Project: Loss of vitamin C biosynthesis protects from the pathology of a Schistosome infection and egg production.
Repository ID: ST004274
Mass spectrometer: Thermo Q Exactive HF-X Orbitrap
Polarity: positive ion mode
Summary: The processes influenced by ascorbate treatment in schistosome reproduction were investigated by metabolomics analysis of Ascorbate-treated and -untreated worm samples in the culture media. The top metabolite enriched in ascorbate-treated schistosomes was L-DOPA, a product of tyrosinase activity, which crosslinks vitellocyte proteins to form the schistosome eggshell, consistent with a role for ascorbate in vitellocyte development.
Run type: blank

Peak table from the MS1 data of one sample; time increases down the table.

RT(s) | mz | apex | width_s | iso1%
244 | 251.102 | 4.3e4 | 43 | -
244 | 167.154 | 4.1e4 | 21 | -
245 | 136.061 | 5.4e5 | 21 | -
245 | 205.109 | 1.1e5 | 15 | -
245 | 130.122 | 7.9e4 | 30 | -
245 | 170.153 | 7.2e4 | 9 | -
245 | 292.035 | 5.1e4 | 27 | -
245 | 365.206 | 5.1e4 | 26 | -
245 | 142.086 | 3.8e4 | 14 | -
246 | 241.203 | 4.8e4 | 24 | -
246 | 227.102 | 4.2e4 | 34 | -
248 | 197.092 | 5.0e4 | 10 | -
248 | 262.110 | 4.8e4 | 50 | -
248 | 356.068 | 3.6e4 | 41 | -
249 | 138.091 | 1.2e6 | 10 | 4
249 | 132.065 | 6.8e4 | 12 | -
249 | 137.065 | 4.9e4 | 15 | -
249 | 201.167 | 4.0e4 | 10 | -
249 | 774.269 | 4.0e4 | 12 | -
250 | 139.050 | 1.6e5 | 38 | -
250 | 176.139 | 9.9e4 | 27 | -
250 | 233.149 | 9.5e4 | 14 | -
250 | 74.085 | 6.4e4 | 7 | -
250 | 99.091 | 5.5e4 | 10 | -
250 | 123.091 | 4.5e4 | 17 | -
250 | 503.375 | 4.2e4 | 19 | -
250 | 526.429 | 3.9e4 | 23 | -
251 | 865.459 | 5.9e4 | 20 | -
251 | 228.268 | 5.0e4 | 34 | -
251 | 258.170 | 5.0e4 | 10 | -
251 | 129.065 | 4.7e4 | 44 | -
251 | 181.097 | 4.5e4 | 19 | -
251 | 226.083 | 4.5e4 | 10 | -
251 | 225.195 | 4.1e4 | 12 | -
252 | 170.117 | 1.5e5 | 10 | -
252 | 134.146 | 7.8e4 | 14 | -
252 | 118.065 | 6.0e4 | 28 | -
252 | 302.212 | 4.0e4 | 12 | -
252 | 153.091 | 3.5e4 | 14 | -
253 | 114.091 | 6.0e5 | 6 | -
253 | 122.081 | 2.5e5 | 65 | -
253 | 210.110 | 2.0e5 | 8 | -
253 | 121.039 | 1.7e5 | 26 | -
253 | 229.154 | 1.2e5 | 13 | -
253 | 134.120 | 1.0e5 | 12 | -
253 | 188.128 | 1.0e5 | 13 | -
253 | 98.096 | 8.1e4 | 26 | -
253 | 230.247 | 5.6e4 | 32 | -
253 | 98.919 | 5.5e4 | 24 | -
253 | 212.101 | 5.4e4 | 22 | -
253 | 482.403 | 4.9e4 | 16 | -
253 | 233.153 | 4.3e4 | 10 | -
253 | 84.057 | 3.9e4 | 12 | -
253 | 403.180 | 3.6e4 | 29 | -
255 | 234.150 | 1.3e5 | 13 | -
255 | 515.168 | 6.3e4 | 12 | -
255 | 142.122 | 6.3e4 | 15 | -
255 | 655.333 | 5.0e4 | 22 | -
255 | 151.096 | 4.7e4 | 35 | -
255 | 184.144 | 4.6e4 | 29 | -
255 | 106.065 | 4.2e4 | 13 | -
256 | 232.154 | 1.0e5 | 15 | -
256 | 98.060 | 5.5e4 | 75 | -
256 | 115.063 | 5.5e4 | 23 | -
256 | 108.057 | 3.7e4 | 12 | -
257 | 185.128 | 1.4e5 | 21 | -
257 | 665.458 | 5.4e4 | 27 | -
257 | 281.294 | 4.7e4 | 12 | -
257 | 316.175 | 4.7e4 | 12 | -
257 | 172.133 | 3.6e4 | 23 | -
258 | 136.048 | 1.1e5 | 22 | -
258 | 113.090 | 4.9e4 | 7 | -
258 | 171.076 | 4.0e4 | 34 | -
258 | 155.118 | 3.9e4 | 8 | -
258 | 240.180 | 3.7e4 | 15 | -
259 | 232.144 | 1.2e5 | 26 | -
259 | 172.119 | 1.1e5 | 10 | -
259 | 152.022 | 1.0e5 | 19 | -
259 | 177.123 | 6.7e4 | 17 | -
259 | 74.109 | 5.4e4 | 12 | -
259 | 301.328 | 4.7e4 | 13 | -
259 | 209.013 | 4.2e4 | 17 | -
259 | 153.065 | 3.9e4 | 50 | -
260 | 433.330 | 4.6e4 | 35 | -
260 | 211.107 | 4.2e4 | 13 | -
260 | 168.945 | 4.1e4 | 9 | -
260 | 405.199 | 3.6e4 | 12 | -
262 | 209.103 | 1.1e5 | 23 | -
262 | 83.046 | 5.5e4 | 95 | -
262 | 114.043 | 5.2e4 | 16 | -
262 | 227.124 | 4.9e4 | 15 | -
262 | 773.273 | 4.0e4 | 16 | -
263 | 114.069 | 6.0e4 | 17 | -
264 | 146.071 | 4.0e4 | 9 | -
264 | 179.081 | 3.9e4 | 16 | -
265 | 431.085 | 4.4e4 | 13 | -
265 | 252.048 | 3.5e4 | 22 | -
266 | 114.091 | 6.8e5 | 52 | -
266 | 184.919 | 6.1e4 | 12 | -
267 | 137.045 | 8.0e5 | 24 | -
